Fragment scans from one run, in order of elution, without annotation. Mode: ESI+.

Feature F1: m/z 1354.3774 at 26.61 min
Big peaks:
283.157 356.955 432.083 1293.652
Mid-size peaks:
325.091 577.233 1098.654 1303.860

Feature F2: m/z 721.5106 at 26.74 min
Big peaks:
184.039 338.415 342.319 661.667 663.648 702.755 703.729
Mid-size peaks:
185.035 320.335 321.261 324.304 328.315 356.261 364.350 366.342 382.451 383.347 385.279 396.374 397.411 433.360 437.121 575.411 580.777 581.551 595.350 597.536 623.673 633.407 636.256 639.290 643.361 653.084 660.781 662.654 687.364

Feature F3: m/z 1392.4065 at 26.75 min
Big peaks:
674.485 725.929 988.781 1029.874 1259.957 1334.080 1335.161 1375.367
Mid-size peaks:
585.456 780.535 806.527 933.215 971.947 1021.413 1155.428 1173.040 1178.368 1219.322 1262.148 1308.588 1321.397 1329.423 1331.329 1333.214 1341.602 1372.319 1376.045
Small peaks:
1139.880

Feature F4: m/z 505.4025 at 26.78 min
Big peaks:
253.079 447.479 487.477 488.463 497.004
Mid-size peaks:
187.075 219.203 264.316 281.161 283.030 294.991 329.183 355.263 360.800 362.284 364.668 371.284 383.675 403.349 405.480 417.150 420.375 423.313 431.443 433.302 437.321 445.330 446.325 461.486 469.560 473.562 475.679 489.463
Small peaks:
249.288 266.944 413.464

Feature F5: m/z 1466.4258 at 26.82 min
Big peaks:
604.746 611.394 873.455 875.576 1405.565
Mid-size peaks:
761.592 862.180 1185.580 1213.934 1403.088 1409.129 1431.622 1451.228 1453.667 1461.631
Small peaks:
1060.851 1212.628

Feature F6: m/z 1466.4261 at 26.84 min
Big peaks:
761.066 845.498 1449.107
Mid-size peaks:
847.243

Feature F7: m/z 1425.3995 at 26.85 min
Big peaks:
327.012 328.083 356.140 504.030 575.892 849.474 880.477 1371.133 1374.947
Mid-size peaks:
355.000 429.085 430.264 847.804 877.455 1373.039

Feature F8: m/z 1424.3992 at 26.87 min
Big peaks:
325.012 341.224 429.114 502.661 503.385 547.683 575.604 821.630 849.604 876.391 1363.299 1364.208 1388.717 1406.959
Mid-size peaks:
309.007 354.988 369.187 415.068 428.202 855.514 1026.861 1304.396 1365.981 1370.872 1414.402

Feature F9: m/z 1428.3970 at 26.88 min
Big peaks:
343.119 356.002 357.004 505.325 850.597 851.490 948.048 1171.917 1368.271 1394.038 1404.224
Mid-size peaks:
326.980 354.923 577.446 824.839 849.205

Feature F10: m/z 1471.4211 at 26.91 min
Big peaks:
502.423 600.474 852.691 875.324 877.538 878.424 1030.476 1187.859 1386.061 1449.283
Mid-size peaks:
619.194 621.202 993.801 1428.476

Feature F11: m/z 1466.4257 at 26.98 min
Big peaks:
875.500
Mid-size peaks:
571.289 762.757 848.216 865.557 878.060 894.616 901.601 902.389 1080.802 1106.378 1163.026 1183.971 1184.724 1185.613 1186.622 1191.920 1212.655 1214.724 1335.944 1400.197 1408.109 1410.029 1411.136 1412.117 1421.530 1423.375 1432.096 1449.693 1451.377
Small peaks:
379.279 1210.137 1215.938 1229.785 1388.621 1427.974

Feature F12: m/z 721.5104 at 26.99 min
Big peaks:
184.039 397.230 581.731 595.414 597.510 639.461 661.414 663.420 702.768 703.693 704.593
Mid-size peaks:
240.232 364.333 380.261 381.432 383.171 409.478 437.359 439.324 483.027 495.102 553.450 554.489 573.367 574.480 585.466 604.901 618.829 623.558 637.305 647.756 651.785 653.422 675.589 693.850 705.508

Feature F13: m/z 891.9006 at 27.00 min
Big peaks:
341.355 605.602
Mid-size peaks:
268.302 338.308
Small peaks:
891.903

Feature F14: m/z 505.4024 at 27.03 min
Big peaks:
252.945 436.983 445.379 487.481 488.293
Mid-size peaks:
123.016 247.142 249.163 266.977 280.994 283.040 319.215 329.262 335.102 363.177 364.441 365.341 375.350 384.901 391.337 416.013 417.199 420.041 423.085 431.278 434.423 446.338 447.393 459.279 463.453 469.370 471.217 475.183 477.758 495.492 496.849

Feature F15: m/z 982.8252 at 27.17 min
Big peaks:
982.833
Mid-size peaks:
718.642 964.936
Small peaks:
503.761 504.467 697.802 699.826 700.685 731.564 799.806 832.242 866.907 883.013 914.737 922.640 923.851 925.115 939.700 940.998 953.753 964.033 965.930

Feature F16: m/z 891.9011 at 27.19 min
Big peaks:
341.354 605.601
Mid-size peaks:
268.301 338.307
Small peaks:
891.902

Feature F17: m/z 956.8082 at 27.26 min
Big peaks:
657.550 658.611 700.523 718.680 773.818 896.543 910.865 938.924
Mid-size peaks:
311.283 478.286 496.249 504.007 530.633 625.094 625.711 644.651 673.450 675.749 686.554 692.657 701.603 728.728 746.708 771.562 806.728 829.837 841.644 842.400 874.500 897.251 898.979 912.048 913.064 914.821 937.902 939.726

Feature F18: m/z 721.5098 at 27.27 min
Big peaks:
183.972 397.263 597.567 639.365 661.448 663.387 702.655 703.489
Mid-size peaks:
184.990 340.343 343.141 365.388 366.403 381.190 394.319 505.325 541.513 552.618 557.261 562.440 563.685 575.510 581.509 585.131 595.493 601.559 605.129 623.606 638.292 646.563 653.273 665.699 675.277 685.496 700.991 704.321

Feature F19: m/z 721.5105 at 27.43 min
Big peaks:
183.979 397.265 464.394 623.637 638.991 660.672 661.689 663.644 702.802 703.640 704.649
Mid-size peaks:
339.391 347.171 364.316 366.370 370.266 438.690 443.141 445.856 453.325 454.335 565.442 571.440 580.868 589.500 595.580 597.550 605.122 634.834 636.107 653.291 659.720 662.920 665.666 685.610 712.331

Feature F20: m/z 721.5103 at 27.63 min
Big peaks:
184.078 365.361 397.335 595.412 597.553 605.514 647.219 660.868 661.669 663.279 702.842 703.716
Mid-size peaks:
329.157 338.355 366.413 373.239 383.155 415.181 419.327 437.253 464.754 473.341 505.050 543.161 575.495 577.479 588.409 633.564 634.806 635.986 638.782 639.638 653.051 659.749 678.717 704.471

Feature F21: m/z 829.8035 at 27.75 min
Big peaks:
523.537 524.165 570.231 571.105
Mid-size peaks:
812.702
Small peaks:
569.291 572.084

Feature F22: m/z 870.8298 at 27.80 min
Big peaks:
467.652 523.584 551.269 601.574 656.615 712.482 825.745 852.985 854.029
Mid-size peaks:
435.142 439.246 559.612 585.762 614.923 683.686 688.548 740.715 825.017 835.848 837.789 851.960

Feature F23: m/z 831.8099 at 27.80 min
Big peaks:
570.669 571.656 572.646
Mid-size peaks:
523.586 524.566 525.564 814.842
Small peaks:
569.991 813.957

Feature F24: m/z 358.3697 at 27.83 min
Big peaks:
339.422 340.388 358.367
Mid-size peaks:
106.049 314.265 341.289
Small peaks:
188.215 266.306 271.165 272.308 284.244 300.197

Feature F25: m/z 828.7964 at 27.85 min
Big peaks:
569.872
Mid-size peaks:
523.542 545.531 571.513 572.535 573.539 599.535 600.540
Small peaks:
546.548 549.581 568.736 574.526

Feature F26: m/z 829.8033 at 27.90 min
Big peaks:
570.598 571.558
Mid-size peaks:
523.486 524.478 813.754
Small peaks:
569.734 573.472

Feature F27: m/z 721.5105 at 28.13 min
Big peaks:
351.186 352.176 703.700
Mid-size peaks:
184.142 353.232 397.260 581.554 595.384 661.421 663.169 702.872
Small peaks:
185.166 227.142 364.289 421.125 437.182 443.001 465.394 533.403 540.514 563.396 573.402 590.577 636.257 639.671 645.713 650.716 659.790 660.642 663.887 672.764 677.559 685.632 692.942 698.977 704.463

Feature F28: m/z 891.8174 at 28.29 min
Big peaks:
341.354 605.601
Mid-size peaks:
268.302 338.307

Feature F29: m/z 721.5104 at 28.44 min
Big peaks:
184.098 353.330 397.449 595.448 702.641 703.688
Mid-size peaks:
183.197 185.114 347.278 365.412 399.117 437.768 453.407 461.419 479.554 481.454 537.638 561.632 573.447 574.312 581.673 589.562 591.538 597.641 603.739 615.318 635.204 636.287 639.189 647.598 649.060 660.981 661.822 663.675 679.810 689.797

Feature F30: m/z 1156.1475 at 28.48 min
Big peaks:
605.602 606.605
Mid-size peaks:
268.302 338.308 339.311
Small peaks:
607.609 1156.148

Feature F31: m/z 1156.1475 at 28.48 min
Big peaks:
605.664 606.390
Mid-size peaks:
338.369 1138.069
Small peaks:
587.694 1139.113

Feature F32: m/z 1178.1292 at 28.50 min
Big peaks:
841.083 1160.370
Mid-size peaks:
605.809 842.118 914.124 1161.422 1162.402

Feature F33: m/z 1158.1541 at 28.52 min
Big peaks:
605.603 606.606 607.609
Mid-size peaks:
268.302 338.308 339.311
Small peaks:
269.305 1158.154

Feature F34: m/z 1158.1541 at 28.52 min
Big peaks:
605.840 606.802 607.768
Mid-size peaks:
338.383 339.382 1139.067 1140.092
Small peaks:
588.708

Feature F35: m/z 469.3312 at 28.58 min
Big peaks:
329.144
Mid-size peaks:
387.222 411.312 451.501
Small peaks:
170.999 213.142 258.266 337.268 384.099 409.419 450.422 452.470

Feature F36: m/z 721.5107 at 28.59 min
Big peaks:
184.086 353.293 397.427 661.051 661.736 663.704 702.828 703.778
Mid-size peaks:
272.279 329.255 364.340 423.352 431.433 437.400 449.344 477.346 517.705 562.502 563.408 566.432 580.673 589.680 595.123 597.660 598.355 604.364 623.323 624.214 635.139 636.298 662.884 675.562 678.403 689.267 691.235 704.697

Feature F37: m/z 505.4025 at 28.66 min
Big peaks:
253.127 281.144 433.459 445.501 447.281 469.448 486.542 488.488 496.416
Mid-size peaks:
193.249 207.194 249.229 263.300 265.289 282.146 291.290 307.202 314.203 321.094 351.171 355.426 359.416 365.333 379.224 387.448 389.179 405.383 419.497 423.439 431.484 432.692 435.327 437.302 463.816 467.388 497.058

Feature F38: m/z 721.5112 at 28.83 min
Big peaks:
184.113 397.341 661.661 663.664 702.751 703.797
Mid-size peaks:
185.098 327.213 353.299 364.272 366.188 407.265 433.330 437.311 443.681 469.155 529.553 540.451 554.310 580.784 597.454 605.539 606.412 611.602 618.610 630.801 632.456 636.500 638.419 639.291 647.452 660.858 662.688 673.822 674.436 684.677

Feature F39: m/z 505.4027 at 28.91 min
Big peaks:
252.976 417.060 433.273 445.305 486.479 487.508 488.380
Mid-size peaks:
123.109 139.052 249.034 281.064 283.152 310.148 334.111 343.178 355.087 361.119 369.194 378.256 379.251 387.428 403.236 406.484 418.097 423.262 434.277 435.429 437.317 446.414 447.283 449.128 459.465 463.234 469.382 496.028 496.833

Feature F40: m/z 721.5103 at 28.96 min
Big peaks:
184.085 338.358 397.288 636.365 660.840 661.550 663.491 702.638 703.705 704.603
Mid-size peaks:
185.093 358.274 364.374 366.303 370.303 383.418 465.330 477.335 533.531 547.428 567.677 580.492 581.189 631.916 633.583 639.131 648.336 653.247 662.726 673.521 675.325 677.599 686.924 689.577 691.468 697.127

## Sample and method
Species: Homo sapiens
Instrument: LTQ Orbitrap Velos
Preparation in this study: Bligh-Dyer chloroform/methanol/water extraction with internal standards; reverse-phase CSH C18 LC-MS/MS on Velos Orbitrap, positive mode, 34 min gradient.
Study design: Lipidomics of human HEK293T cells to see how SARS-CoV-2 changes host lipids. Cells were either infected with SARS-CoV-2 or mock-infected, or transfected with individual viral proteins or an empty vector control.
Material: cells
Time: 48 h
Strain: HEK293T
Treatment: viral protein NSP9 plasmid
Dataset: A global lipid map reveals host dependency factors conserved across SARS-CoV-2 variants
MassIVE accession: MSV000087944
